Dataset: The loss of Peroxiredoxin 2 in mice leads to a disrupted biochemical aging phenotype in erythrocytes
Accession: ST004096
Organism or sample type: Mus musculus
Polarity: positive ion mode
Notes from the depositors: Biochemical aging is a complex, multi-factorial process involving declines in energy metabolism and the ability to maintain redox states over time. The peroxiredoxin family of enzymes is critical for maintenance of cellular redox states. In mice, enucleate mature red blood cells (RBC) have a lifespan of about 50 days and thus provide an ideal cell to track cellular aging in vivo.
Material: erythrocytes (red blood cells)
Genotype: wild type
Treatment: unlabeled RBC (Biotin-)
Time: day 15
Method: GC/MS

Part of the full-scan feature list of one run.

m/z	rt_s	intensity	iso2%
221.0	259	6.6e4	-
190.8	259	1.4e5	-
295.2	259	1.3e5	-
205.8	259	1.2e5	-
145.6	259	7.2e4	-
205.3	259	7.5e4	-
95.6	260	6.8e4	-
100.0	260	1.2e5	-
85.7	261	8.5e4	-
129.4	261	7.9e4	-
176.2	261	6.6e4	-
170.1	261	1.2e5	-
50.3	261	7.2e4	-
100.6	261	9.9e4	-
151.1	261	7.9e4	-
78.1	261	7.2e4	-
94.8	262	8.6e4	-
57.1	262	2.8e5	-
103.0	262	2.6e5	-
70.0	262	2.4e5	-
60.1	262	1.9e5	-
203.2	262	1.8e5	-
175.1	262	1.2e5	-
217.7	262	1.1e5	-
187.2	262	9.4e4	-
113.8	262	8.9e4	-
104.0	262	7.5e4	-
85.1	262	7.1e4	-
62.7	262	6.7e4	-
88.8	262	2.9e5	-
132.1	262	2.5e5	-
114.3	262	1.9e5	-
56.1	262	1.6e5	-
54.3	262	1.3e5	-
143.2	262	1.3e5	-
86.1	262	1.2e5	-
51.1	262	1.1e5	-
53.1	262	1.0e5	-
105.1	262	9.3e4	-
94.1	262	9.2e4	-
64.3	262	6.8e4	-
267.1	264	6.3e4	-
96.1	264	6.8e4	-
132.8	266	8.2e4	-
65.8	266	8.0e4	-
205.1	266	6.5e4	-
103.3	266	7.9e4	-
68.6	266	8.6e4	-
170.1	267	8.9e4	-
66.2	267	7.7e4	-
167.1	267	6.2e4	-
102.2	268	2.5e5	-
145.0	268	1.1e5	-
58.1	268	2.7e5	-
131.1	268	2.3e5	-
76.1	268	2.1e5	-
101.9	268	1.7e5	-
57.1	268	1.6e5	-
190.2	268	1.6e5	-
180.1	268	1.5e5	-
133.1	268	1.4e5	-
84.1	268	1.4e5	-
286.2	268	1.3e5	-
86.1	268	1.3e5	-
101.1	268	1.2e5	-
145.3	268	1.1e5	-
144.0	268	1.1e5	-
106.9	268	1.0e5	-
81.0	268	9.4e4	-
132.2	268	8.8e4	-
152.1	268	8.6e4	-
218.1	268	8.1e4	-
175.9	268	8.0e4	-
187.2	268	7.6e4	-
117.0	268	7.5e4	-
144.3	268	6.7e4	-
52.0	268	6.3e4	-
59.1	268	3.1e5	-
191.1	268	2.5e5	-
145.9	268	2.2e5	-
71.1	268	2.2e5	-
70.0	268	2.2e5	-
189.2	268	1.6e5	-
177.2	268	1.3e5	-
55.1	268	1.2e5	-
287.2	268	1.1e5	-
151.1	268	1.1e5	-
87.1	268	1.0e5	-
63.1	268	9.9e4	-
176.3	268	7.3e4	-
204.7	268	6.3e4	-
179.2	268	6.2e4	-
96.0	269	8.5e4	-
225.1	269	3.2e5	17
318.1	269	1.9e5	-
116.2	270	7.3e4	-
206.5	271	1.6e5	-
96.0	272	7.3e4	-
146.4	272	1.2e5	-
119.1	273	6.2e4	-
